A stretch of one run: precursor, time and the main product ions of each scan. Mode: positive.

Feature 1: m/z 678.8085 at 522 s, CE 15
{"m_z": [110.0709,129.1021,169.1325,244.1393,614.7789,620.3296,631.6685,636.6207,639.9590,653.3472,673.9894,675.7312,676.2818,677.2481],
 "rel_int": [100,91,56,51,38,41,47,39,40,50,38,56,39,46]}

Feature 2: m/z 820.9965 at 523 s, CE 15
{"m_z": [127.0896,556.7598,563.5547,655.7012,694.6259,727.9255,740.2459,741.2107,748.3247,763.0249,777.4082,798.3508,816.4010,819.3909],
 "rel_int": [75,66,81,84,75,73,81,100,99,82,91,72,72,66]}

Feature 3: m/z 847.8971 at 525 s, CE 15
{"m_z": [129.1034,226.1188,738.3430,774.8424,784.2969,788.5129,792.9627,794.3701,817.4044,820.1857,838.0707,839.4072,847.8896,847.9063],
 "rel_int": [37,21,17,10,14,10,16,13,11,15,11,10,100,83]}

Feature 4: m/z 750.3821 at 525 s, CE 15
{"m_z": [115.0880,129.1014,272.0927,651.8368,670.5150,686.9752,714.3464,730.3385,737.9678,739.3948,740.1477,741.9714,743.6820,746.9703],
 "rel_int": [54,100,49,51,63,66,62,51,53,52,56,66,55,50]}

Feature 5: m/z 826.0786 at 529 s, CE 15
{"m_z": [129.1039,548.3242,642.5973,730.3602,759.3697,759.7043,760.0226,760.0385,790.3323,803.1354,803.3809,808.5146,819.7271,820.5293],
 "rel_int": [32,31,35,32,41,100,32,37,30,31,52,32,32,32]}

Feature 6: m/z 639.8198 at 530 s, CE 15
{"m_z": [110.0711,120.0819,210.1018,329.6645,462.2356,484.2536,555.0742,580.2789,588.8048,609.5881,609.9441,619.2919,637.9371,638.1372],
 "rel_int": [67,100,56,52,72,52,51,60,91,55,71,51,54,65]}

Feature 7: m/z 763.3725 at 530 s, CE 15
{"m_z": [110.0712,129.1007,136.0777,230.1140,349.7295,581.7930,668.8053,701.8575,704.7524,732.8627,751.2195,754.5669,756.7838,763.3788],
 "rel_int": [100,70,54,56,70,53,75,54,65,54,59,61,78,83]}

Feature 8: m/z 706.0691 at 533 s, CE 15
{"m_z": [110.0703,129.1015,199.1066,302.1362,497.8148,516.2340,559.3071,649.6680,676.3698,681.5934,686.2896,699.3186,702.8463,703.3486],
 "rel_int": [90,63,82,49,61,48,53,53,62,49,56,47,49,100]}

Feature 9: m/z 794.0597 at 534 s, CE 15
{"m_z": [110.0707,651.8056,708.6923,715.3766,731.8433,744.1255,744.2411,750.8641,768.3542,779.0590,783.4894,787.3325,791.2285,792.3852],
 "rel_int": [95,67,72,71,74,100,84,77,82,89,67,72,86,99]}

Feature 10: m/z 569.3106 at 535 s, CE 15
{"m_z": [110.0723,129.0994,129.1041,171.1484,197.0917,268.1303,569.3120],
 "rel_int": [1,1,1,1,2,1,100]}

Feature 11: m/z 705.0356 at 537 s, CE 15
{"m_z": [110.0701,129.1017,226.1185,544.6714,647.5056,659.9722,666.8760,670.0324,677.0676,685.8521,699.0219,703.3387,705.0264,705.0402],
 "rel_int": [20,34,26,19,30,21,36,22,36,19,35,31,48,100]}

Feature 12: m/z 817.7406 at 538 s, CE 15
{"m_z": [129.1023,227.1007,587.5377,664.1279,756.3846,756.7084,756.7250,757.0477,789.3846,803.3923,809.1004,814.0167,814.1877,817.7393],
 "rel_int": [68,55,40,33,65,85,100,37,35,33,32,32,48,58]}

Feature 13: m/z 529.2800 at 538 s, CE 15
{"m_z": [110.0719,122.0268,129.1019,130.0475,180.1116,209.0566,242.1379,300.1014,340.2127,374.8100,398.7136,409.0054,501.1954,503.9187],
 "rel_int": [55,60,100,60,64,54,56,52,50,49,68,88,64,48]}

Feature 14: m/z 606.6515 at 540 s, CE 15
{"m_z": [110.0697,129.1022,147.9343,200.1374,208.1252,240.1298,293.2240,444.1547,479.2038,553.6552,557.3265,579.2686,606.6428,606.6601],
 "rel_int": [35,100,32,36,36,31,33,35,35,32,37,46,69,47]}

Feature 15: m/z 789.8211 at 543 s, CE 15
{"m_z": [110.0712,129.1008,240.1338,279.1562,613.6326,616.0078,635.5520,708.3029,738.8551,741.0120,757.2307,765.4003,784.6063,789.8215],
 "rel_int": [93,100,65,70,71,80,58,58,60,80,78,61,71,99]}

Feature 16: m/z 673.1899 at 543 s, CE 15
{"m_z": [110.0717,129.1032,153.1019,208.1096,369.1451,391.1733,395.2426,476.2051,559.2935,580.8274,587.3206,601.3519,609.2224,629.7973],
 "rel_int": [88,89,48,59,47,53,55,100,62,62,47,51,56,71]}

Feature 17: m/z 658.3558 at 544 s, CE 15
{"m_z": [110.0726,120.0808,136.0764,199.1093,494.7677,510.0188,512.2615,563.8058,585.3321,585.7675,604.5498,615.3255,631.3404,653.5213],
 "rel_int": [44,100,75,57,52,45,53,53,53,90,56,48,71,59]}

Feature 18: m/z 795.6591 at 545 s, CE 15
{"m_z": [129.1022,183.1483,607.5428,702.1400,725.8685,745.5300,766.3146,769.4156,770.1446,778.9186,782.0589,783.6553,791.6532,795.6572],
 "rel_int": [23,10,9,10,12,9,13,12,9,11,17,9,20,100]}

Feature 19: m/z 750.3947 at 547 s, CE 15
{"m_z": [129.1013,536.2432,649.3762,657.2859,665.6557,679.6735,680.0219,722.5580,737.9498,741.3437,741.6642,741.6805,741.9999,745.2089],
 "rel_int": [80,47,53,46,47,46,54,49,58,77,47,100,79,63]}

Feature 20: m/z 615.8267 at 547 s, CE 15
{"m_z": [110.0715,120.0820,129.0998,139.0866,143.1169,383.4739,567.6421,580.3474,593.2536,599.3210,599.6292,604.2713,611.1729,615.8238],
 "rel_int": [100,76,51,41,40,39,44,49,41,38,49,46,39,36]}

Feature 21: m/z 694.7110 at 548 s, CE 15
{"m_z": [110.0706,120.0807,458.9808,525.5959,542.0167,583.9811,584.8995,658.5847,659.5521,685.2743,686.6804,690.4422,691.5706,694.7151],
 "rel_int": [63,81,71,81,80,100,63,69,66,79,84,63,71,72]}

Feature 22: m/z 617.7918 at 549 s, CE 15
{"m_z": [110.0717,120.0800,129.1015,130.0493,226.1146,485.7854,507.9650,531.2102,531.2188,545.6913,582.6204,584.9662,609.5721,613.6981],
 "rel_int": [100,98,80,60,44,53,47,58,74,60,59,77,45,44]}

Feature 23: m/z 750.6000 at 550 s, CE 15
{"m_z": [120.0806,129.1014,554.6505,614.5475,715.3220,724.1015,724.6649,730.1362,730.3333,730.8706,741.6690,746.8878,747.9257,748.3845],
 "rel_int": [49,100,53,48,51,60,52,62,52,50,50,53,94,67]}

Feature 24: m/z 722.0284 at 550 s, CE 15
{"m_z": [120.0810,129.1017,141.1035,155.0816,181.0617,226.1198,227.0980,568.9429,682.1281,685.1141,685.5322,718.6918,719.1893,722.0387],
 "rel_int": [81,100,41,49,41,54,52,43,47,41,45,36,46,37]}

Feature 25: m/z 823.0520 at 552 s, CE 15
{"m_z": [129.1013,501.2396,541.9150,604.1516,661.2869,689.3265,758.3621,775.8727,791.6523,794.0219,795.0613,801.1438,803.1785,818.7336],
 "rel_int": [100,80,80,80,76,90,92,84,89,87,84,91,83,100]}

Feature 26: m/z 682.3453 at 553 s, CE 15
{"m_z": [120.0820,181.1007,182.0928,282.0820,285.1386,360.2117,576.2872,608.5361,620.8287,621.3330,645.7665,669.2239,677.9552,682.3527],
 "rel_int": [85,59,71,57,66,62,64,67,100,73,62,60,85,81]}

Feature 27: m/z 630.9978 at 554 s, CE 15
{"m_z": [112.0783,120.0814,129.0668,129.1015,136.0748,149.0616,170.0916,212.1023,567.9935,582.2995,582.6383,619.3267,624.9924,630.9901],
 "rel_int": [36,51,71,100,27,33,39,27,33,29,50,32,28,89]}

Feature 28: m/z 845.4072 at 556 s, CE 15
{"m_z": [605.0124,719.7009,732.3753,748.6250,750.3379,751.3613,764.7158,793.9663,797.7766,809.0424,823.4113,824.7142,829.9438,845.4012],
 "rel_int": [43,34,42,74,36,35,47,35,57,40,37,44,37,100]}

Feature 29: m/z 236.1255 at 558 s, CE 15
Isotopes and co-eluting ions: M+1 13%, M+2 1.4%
{"m_z": [128.9353,132.9024,149.9059,150.9165,151.0031,152.9046,157.8887,162.0363,167.0150,168.9245,175.9230,193.1689,217.9732,236.1262],
 "rel_int": [2,2,2,7,2,2,3,9,3,2,2,2,2,100]}

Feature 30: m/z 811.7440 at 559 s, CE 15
{"m_z": [120.0818,129.0664,760.6164,772.9653,776.3591,778.4010,798.6689,806.4050,806.7382,808.1342,808.9415,809.7616,810.1346,811.7426],
 "rel_int": [7,7,7,8,8,8,8,12,8,8,9,8,8,100]}

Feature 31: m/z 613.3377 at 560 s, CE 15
{"m_z": [110.0703,120.0820,129.1032,136.0770,231.0439,240.1340,271.1295,355.0784,447.7392,521.7508,574.0340,581.2506,592.6430,613.3378],
 "rel_int": [1,1,1,1,1,1,1,1,1,1,1,1,1,100]}

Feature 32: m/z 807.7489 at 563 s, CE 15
{"m_z": [110.0730,136.0744,461.0816,728.2443,730.0955,737.0466,748.0027,772.1323,772.8871,793.8293,803.3362,805.0196,806.0884,807.7479],
 "rel_int": [20,16,25,18,15,15,14,17,15,14,16,42,16,100]}

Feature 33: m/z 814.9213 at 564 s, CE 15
{"m_z": [136.0753,663.3147,750.3719,757.0439,765.7694,767.6000,773.3564,785.1745,790.4009,793.8383,806.0226,809.5469,809.7277,811.6009],
 "rel_int": [73,73,93,74,64,81,69,79,62,69,77,100,94,77]}

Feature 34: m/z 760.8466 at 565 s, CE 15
{"m_z": [110.0726,167.0827,226.1171,235.1201,542.2763,690.1005,726.6226,733.4062,737.7808,752.7265,753.3372,755.3937,757.0316,760.8514],
 "rel_int": [90,56,56,39,44,40,37,37,36,36,47,41,42,100]}

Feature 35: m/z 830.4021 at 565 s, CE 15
{"m_z": [120.0806,138.0537,627.3179,682.6990,724.3416,764.3871,811.8454,821.9001,822.6013,823.3694,823.4371,823.9359,824.4421,824.9567],
 "rel_int": [61,73,85,56,66,62,67,64,59,56,56,100,86,70]}

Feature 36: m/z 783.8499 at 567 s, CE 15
{"m_z": [120.0802,129.1020,136.0601,213.0882,226.1188,240.1340,585.2551,704.2338,708.3293,717.3303,741.3513,773.1948,783.8467,783.8616],
 "rel_int": [11,40,7,15,17,8,9,6,7,11,8,7,100,33]}

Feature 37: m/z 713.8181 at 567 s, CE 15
{"m_z": [120.0818,129.1020,155.0821,525.2329,525.7475,562.7701,563.2754,623.2133,629.4840,649.3017,649.7984,660.6843,691.7962,713.8153],
 "rel_int": [4,6,3,5,3,6,3,4,4,3,3,3,4,100]}

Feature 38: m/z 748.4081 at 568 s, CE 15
{"m_z": [120.0822,129.1013,169.1319,556.2991,591.3072,690.3476,694.7475,700.0763,705.7008,722.0595,726.9510,732.0249,733.3630,733.6890],
 "rel_int": [41,100,44,51,45,38,39,48,41,37,49,35,58,48]}

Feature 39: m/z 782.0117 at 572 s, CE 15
{"m_z": [110.0714,120.0808,129.1018,195.0767,633.8497,757.0506,757.3821,757.3993,757.7166,763.3575,766.0835,778.3590,780.3762,780.3943],
 "rel_int": [34,34,45,25,35,36,70,32,39,29,22,24,38,100]}

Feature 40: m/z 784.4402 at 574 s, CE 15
{"m_z": [129.1014,136.0630,136.0762,155.0821,637.9955,643.3143,669.5297,673.3592,692.3718,757.8672,767.2466,772.7294,775.8906,782.6607],
 "rel_int": [100,44,40,35,36,38,35,40,42,36,37,54,49,40]}

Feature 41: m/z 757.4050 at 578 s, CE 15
{"m_z": [110.0717,129.1042,141.1023,185.0929,227.1018,284.1631,693.0086,711.8353,731.3858,742.6066,744.3796,751.0971,751.5336,754.3768],
 "rel_int": [79,100,34,43,26,33,26,28,30,27,26,26,32,33]}

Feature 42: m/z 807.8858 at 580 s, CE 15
{"m_z": [110.0716,129.1024,130.0516,136.0792,155.0827,185.0926,235.1202,384.1475,461.0757,606.0839,730.2316,746.3798,793.8186,804.6904],
 "rel_int": [100,89,39,28,54,33,26,27,26,26,28,34,27,28]}

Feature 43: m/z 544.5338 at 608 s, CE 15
{"m_z": [110.0721,120.0808,136.0758,143.1182,184.0938,185.1345,385.1807,405.1471,405.8815,410.5034,492.2747,494.0432,504.2829,535.9896],
 "rel_int": [66,100,45,48,28,34,29,39,31,32,31,31,28,29]}

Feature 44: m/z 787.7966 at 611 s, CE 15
{"m_z": [110.0715,120.0818,129.1024,132.9038,136.0745,155.0834,167.0803,169.0966,227.1045,235.1175,703.6271,750.8865,764.0242,781.5734],
 "rel_int": [100,61,72,17,43,16,20,18,17,24,19,16,18,16]}

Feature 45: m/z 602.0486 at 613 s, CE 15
{"m_z": [110.0701,115.0506,119.0872,120.0798,129.1026,136.0872,155.0810,162.1047,183.1065,187.1427,189.0353,190.1310,558.3172,567.5325],
 "rel_int": [65,44,38,100,76,40,71,36,38,37,42,37,48,40]}

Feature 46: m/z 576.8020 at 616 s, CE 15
{"m_z": [102.0548,103.0556,110.0695,120.0808,127.0314,141.1024,185.0978,209.1049,227.1158,284.1272,543.2457,558.2460,573.8113,575.2356],
 "rel_int": [52,52,68,85,72,69,100,57,66,66,54,62,93,53]}

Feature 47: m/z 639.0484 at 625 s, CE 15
{"m_z": [103.0558,110.0721,120.0803,129.1044,167.0824,169.0986,233.1307,301.2221,360.1910,419.4290,437.7514,553.6072,564.8150,632.3083],
 "rel_int": [28,39,100,44,35,28,33,40,28,44,30,32,26,27]}

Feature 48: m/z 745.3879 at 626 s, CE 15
{"m_z": [110.0689,110.0725,120.0796,120.0840,129.1029,136.0759,233.1240,462.2644,588.8429,657.6567,661.3395,694.0643,708.1390,743.0575],
 "rel_int": [100,93,78,56,72,76,54,88,48,46,49,50,47,45]}

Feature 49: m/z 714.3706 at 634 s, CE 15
{"m_z": [110.0707,120.0821,129.0648,129.1020,136.0765,259.0936,519.2878,590.9580,597.0059,597.0939,599.4750,627.3337,648.9530,709.8400],
 "rel_int": [95,69,100,48,89,51,53,42,46,41,89,45,52,44]}

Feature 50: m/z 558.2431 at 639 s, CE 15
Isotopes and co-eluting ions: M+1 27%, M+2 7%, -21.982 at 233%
{"m_z": [273.0399,413.0912,491.0670,518.2251,540.2348,542.2593,558.2445],
 "rel_int": [1,1,1,1,1,1,100]}

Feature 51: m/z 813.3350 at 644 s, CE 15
{"m_z": [110.0717,120.0805,129.1023,136.0758,159.0905,761.1866,775.0844,775.3885,775.5164,791.5976,792.3957,793.0776,805.3300,805.9690],
 "rel_int": [95,100,82,71,34,24,23,24,18,22,20,26,22,23]}

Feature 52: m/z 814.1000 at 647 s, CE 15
{"m_z": [110.0712,120.0804,129.0670,129.1020,132.0799,136.0750,159.0905,778.0334,789.2135,790.0297,796.2283,798.4258,805.1926,808.5171],
 "rel_int": [78,100,26,59,29,44,35,25,24,28,33,24,39,37]}

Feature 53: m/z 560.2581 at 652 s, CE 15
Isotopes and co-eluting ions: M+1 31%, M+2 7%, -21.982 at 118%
{"m_z": [337.2505,462.2590,462.2711,518.2178,519.2232,542.2504,543.2521,544.2531,560.2601],
 "rel_int": [1,1,1,1,1,3,2,1,100]}

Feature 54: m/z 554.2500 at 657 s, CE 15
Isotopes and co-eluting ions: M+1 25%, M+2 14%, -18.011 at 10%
{"m_z": [248.0267,411.2264,429.2380,446.1700,500.2124,501.2140,502.2204,518.2239,519.2266,520.2301,536.2334,537.2373,538.2386,554.2435],
 "rel_int": [2,4,7,2,55,15,3,23,8,2,51,16,4,100]}

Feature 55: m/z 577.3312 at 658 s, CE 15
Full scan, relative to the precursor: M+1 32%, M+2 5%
{"m_z": [103.0069,106.0205,111.9131,160.8218,163.8516,166.8625,178.9043,191.9456,216.8981,218.7436,242.0880,243.8330,244.0086,577.3311],
 "rel_int": [6,4,3,4,6,3,6,5,3,3,6,8,4,100]}

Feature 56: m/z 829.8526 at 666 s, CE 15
{"m_z": [120.0807,129.1023,297.1250,299.1428,315.1341,331.1108,488.2294,500.2297,501.2391,544.2182,545.2154,545.2302,786.3616,787.3574],
 "rel_int": [20,12,10,11,12,20,24,100,17,58,15,11,20,12]}

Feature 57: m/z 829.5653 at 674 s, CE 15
{"m_z": [110.0716,120.0812,129.1012,136.0750,184.0734,500.2335,544.2223,769.9807,773.3748,807.7356,813.4366,814.6177,826.2416,827.7169],
 "rel_int": [53,100,41,61,42,80,50,43,37,38,40,48,52,48]}

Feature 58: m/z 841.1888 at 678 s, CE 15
{"m_z": [110.0714,120.0806,129.1026,136.0778,252.1110,699.5101,703.4644,718.1121,718.5096,720.3726,738.9377,806.9584,823.4403,829.2526],
 "rel_int": [72,100,100,60,59,76,60,60,71,60,62,66,85,64]}

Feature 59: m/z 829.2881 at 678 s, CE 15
{"m_z": [110.0704,120.0802,129.1006,136.0749,169.1366,729.3879,745.5402,767.2593,769.4793,773.1581,775.8391,813.6409,815.0250,822.2953],
 "rel_int": [100,86,38,71,53,97,43,43,48,45,41,92,65,45]}

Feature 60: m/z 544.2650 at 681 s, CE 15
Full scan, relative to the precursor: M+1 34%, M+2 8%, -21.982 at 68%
{"m_z": [502.2201,503.2313,526.2477,526.2620,544.2651],
 "rel_int": [1,1,1,1,100]}

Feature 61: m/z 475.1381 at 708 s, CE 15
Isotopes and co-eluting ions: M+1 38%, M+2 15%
{"m_z": [105.0710,107.0873,119.0860,133.0993,143.0857,145.0979,159.1177,229.2006,237.0614,274.1844,351.2743,377.3751,385.3430,475.1383],
 "rel_int": [3,3,3,4,3,4,5,3,3,3,3,3,3,100]}

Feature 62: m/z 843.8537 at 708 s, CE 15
{"m_z": [120.0789,129.1028,172.1149,187.1096,217.1343,258.1093,645.3408,778.5209,786.4435,796.7905,836.8513,838.7651,841.4338,843.8433],
 "rel_int": [63,100,56,39,85,40,53,38,41,42,42,57,43,46]}

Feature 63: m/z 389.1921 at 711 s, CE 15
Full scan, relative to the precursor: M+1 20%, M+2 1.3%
{"m_z": [110.0715,125.0715,126.0558,129.0726,179.0347,209.1258,209.1320,218.1326,275.1751,292.2039,293.1847,302.1858,337.0214,376.2587],
 "rel_int": [8,3,3,3,2,4,4,2,7,6,8,16,9,100]}

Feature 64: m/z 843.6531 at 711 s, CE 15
{"m_z": [171.1512,406.2391,464.1872,599.4865,605.2903,700.3549,721.6866,747.0089,752.7072,772.4041,786.8455,787.4621,840.4462,843.6553],
 "rel_int": [43,49,50,43,54,100,84,50,45,57,50,50,47,59]}

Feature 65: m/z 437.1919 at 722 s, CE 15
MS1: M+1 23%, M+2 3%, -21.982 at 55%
{"m_z": [303.1192,437.1919],
 "rel_int": [1,100]}

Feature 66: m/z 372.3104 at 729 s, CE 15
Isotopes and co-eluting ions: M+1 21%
{"m_z": [105.0177,118.9973,121.0150,156.0824,179.0339,195.0285,196.0317,197.0443,237.0763,255.0621,268.2621,269.2688,286.1446,372.3098],
 "rel_int": [8,26,8,8,100,44,10,26,15,11,48,19,24,16]}

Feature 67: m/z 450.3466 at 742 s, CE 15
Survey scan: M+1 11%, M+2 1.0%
{"m_z": [104.1075,107.0839,109.1009,121.1014,123.1179,135.1178,149.1335,155.0103,219.2118,237.2190,280.2630,281.2662,311.2577,312.2610],
 "rel_int": [1,1,2,3,1,3,1,2,2,2,14,3,100,17]}

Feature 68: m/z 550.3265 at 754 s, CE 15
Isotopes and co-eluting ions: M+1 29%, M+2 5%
{"m_z": [104.1073,106.9890,125.0000,162.9456,163.0191,166.0637,184.0711,184.0766,240.0979,319.1905,319.1974,343.1862,544.3277,550.3244],
 "rel_int": [44,11,24,12,15,14,29,16,10,10,13,9,14,100]}

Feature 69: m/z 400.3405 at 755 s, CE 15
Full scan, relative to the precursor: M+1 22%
{"m_z": [124.9983,136.9863,141.0706,168.1410,174.1320,184.0709,193.0439,195.1326,196.0630,221.1362,261.1273,283.2584,284.2610,300.8256],
 "rel_int": [51,32,49,37,60,61,38,47,45,37,38,100,81,41]}

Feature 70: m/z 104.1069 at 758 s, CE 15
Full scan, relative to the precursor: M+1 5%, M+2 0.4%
{"m_z": [104.1056],
 "rel_int": [100]}

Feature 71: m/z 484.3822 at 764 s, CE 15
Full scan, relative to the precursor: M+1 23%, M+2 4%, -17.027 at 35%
{"m_z": [133.0832,133.8983,145.0650,150.1113,184.0746,210.0905,230.1138,242.1221,248.1106,250.1383,283.1531,316.3003,359.2036,439.3058],
 "rel_int": [44,40,100,60,46,40,47,47,60,42,42,42,42,42]}

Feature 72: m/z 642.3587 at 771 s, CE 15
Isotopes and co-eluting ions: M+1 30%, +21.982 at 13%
{"m_z": [109.1024,122.0593,122.0626,188.0902,339.2890,340.2887,340.2980,341.3017,540.3088,558.3055,558.3214,559.3093,588.3218,588.3344],
 "rel_int": [9,10,7,14,100,22,12,7,31,8,27,9,13,8]}

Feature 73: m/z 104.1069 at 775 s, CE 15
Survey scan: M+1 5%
{"m_z": [103.0507,104.1056],
 "rel_int": [56,100]}

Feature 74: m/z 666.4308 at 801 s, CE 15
{"m_z": [120.9666,184.0725,228.0845,246.0951,290.0391,341.3036,342.3091,443.2501,461.2621,462.2645,504.3027,546.3138,630.3342,631.3297],
 "rel_int": [6,21,18,6,19,24,9,25,100,24,9,10,35,6]}

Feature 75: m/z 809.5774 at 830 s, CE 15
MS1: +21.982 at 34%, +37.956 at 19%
{"m_z": [124.9999,184.0733,185.0764,186.0776,807.5696,809.5776],
 "rel_int": [7,100,13,5,2,5]}

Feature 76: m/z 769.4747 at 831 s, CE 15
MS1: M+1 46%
{"m_z": [146.9815,184.0730,441.2340,513.2368,623.4996,624.5034,627.5276,629.4343,630.4395,645.4820,646.4856,647.4901,648.4941,769.4742],
 "rel_int": [7,10,1,2,9,5,1,3,1,100,46,9,2,60]}

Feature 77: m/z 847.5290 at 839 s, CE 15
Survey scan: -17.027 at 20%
{"m_z": [184.0732,385.2685,597.4750,597.4875,665.4839,780.5459,786.4502,787.4535,788.4556,789.4788,790.4751,790.4951,845.5261,847.5301],
 "rel_int": [27,8,7,7,9,32,23,100,48,61,16,9,12,73]}

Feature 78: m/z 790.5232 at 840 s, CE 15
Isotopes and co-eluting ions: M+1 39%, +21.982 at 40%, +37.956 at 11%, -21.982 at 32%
{"m_z": [125.0000,184.0734,185.0766,341.3054,354.2813,623.4999,624.4948,624.5072,649.5128,650.5193,651.5308,652.5336,735.4365,790.5199],
 "rel_int": [9,100,7,1,1,22,3,4,7,2,48,22,2,35]}

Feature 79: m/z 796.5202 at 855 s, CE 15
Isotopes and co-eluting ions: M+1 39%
{"m_z": [125.0002,162.9549,184.0732,185.0766,575.5060,613.4572,671.4990,672.5018,673.5067,736.4377,737.4485,738.4509,739.4550,796.5201],
 "rel_int": [5,3,61,5,3,4,8,8,4,5,66,28,13,100]}

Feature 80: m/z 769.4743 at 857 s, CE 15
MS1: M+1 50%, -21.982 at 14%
{"m_z": [125.0002,146.9821,184.0733,513.2339,585.4760,623.4998,624.5043,645.4823,646.4866,647.4876,709.4696,727.4656,728.4702,769.4750],
 "rel_int": [4,11,54,2,2,11,4,100,51,13,2,3,2,63]}

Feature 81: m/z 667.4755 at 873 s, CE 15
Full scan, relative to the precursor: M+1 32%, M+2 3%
{"m_z": [105.0704,265.0076,283.0181,286.9893,286.9961,311.2943,385.2699,397.2974,426.2674,485.2074,486.2045,487.2142,489.2302,523.4707],
 "rel_int": [10,14,26,30,19,14,11,11,12,15,100,62,14,16]}

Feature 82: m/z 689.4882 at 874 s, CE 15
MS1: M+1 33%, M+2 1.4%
{"m_z": [135.1153,159.1052,173.1306,184.0731,286.9891,312.2990,343.0190,509.1992,510.2063,510.2193,631.1721,653.8679,674.4818,689.4902],
 "rel_int": [10,5,5,100,11,4,6,5,12,5,5,5,7,13]}

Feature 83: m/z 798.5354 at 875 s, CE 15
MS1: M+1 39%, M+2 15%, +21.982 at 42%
{"m_z": [125.0001,162.9558,184.0731,185.0768,577.5148,657.4697,673.5179,738.4471,738.4620,739.4611,740.4663,741.4526,741.4749,798.5375],
 "rel_int": [4,4,58,7,5,4,4,9,4,58,29,4,7,100]}

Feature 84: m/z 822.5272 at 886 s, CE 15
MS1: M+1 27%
{"m_z": [162.9562,184.0731,638.4589,639.4667,761.4413,761.4566,762.4518,763.4529,764.4474,764.4632,765.4749,820.5187,820.5375,822.5269],
 "rel_int": [3,34,11,7,10,9,80,65,11,15,5,12,5,100]}

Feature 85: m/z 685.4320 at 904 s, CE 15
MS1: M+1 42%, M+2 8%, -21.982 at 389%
{"m_z": [685.4327],
 "rel_int": [100]}

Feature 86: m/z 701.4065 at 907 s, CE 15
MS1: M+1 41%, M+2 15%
{"m_z": [124.9997,184.0733,185.0762,495.2661,551.3207,607.3945,701.4073],
 "rel_int": [1,32,2,2,1,1,100]}

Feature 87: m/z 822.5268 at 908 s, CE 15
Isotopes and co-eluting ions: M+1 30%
{"m_z": [124.9993,184.0733,185.0773,637.4569,638.4603,639.4567,761.4440,761.4608,762.4523,763.4536,764.4544,765.4691,820.5162,822.5269],
 "rel_int": [5,69,6,5,11,6,17,5,85,64,18,6,16,100]}

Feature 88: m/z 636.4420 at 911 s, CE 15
{"m_z": [128.0649,133.0991,135.0606,145.0999,177.1108,184.0751,277.2115,283.2553,283.2630,311.2570,311.2942,311.9380,326.2083,341.3050],
 "rel_int": [61,73,61,53,100,73,75,67,97,67,87,62,52,52]}

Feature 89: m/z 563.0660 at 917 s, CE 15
{"m_z": [107.0507,121.0977,184.0709,193.0178,197.0700,211.1556,282.2787,283.2787,432.3072,433.2927,438.2650,449.4218,489.8775,503.2536],
 "rel_int": [16,18,65,100,17,17,18,18,32,24,36,21,15,41]}

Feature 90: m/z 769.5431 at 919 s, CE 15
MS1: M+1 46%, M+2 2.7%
{"m_z": [102.0680,124.9995,133.0867,146.9828,184.0736,185.0754,627.5247,628.5305,647.4968,648.5024,711.4319,712.4351,761.5300,769.5499],
 "rel_int": [4,7,8,3,100,4,4,3,8,3,22,8,5,12]}

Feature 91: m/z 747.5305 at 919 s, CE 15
{"m_z": [124.0810,124.9999,133.0853,177.1120,184.0731,185.0775,622.4868,623.4968,681.2329,739.0148,739.5186,740.0195,747.5209,747.5390],
 "rel_int": [5,12,26,11,100,8,13,7,5,12,5,9,18,29]}

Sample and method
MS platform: Waters SYNAPT G2-S
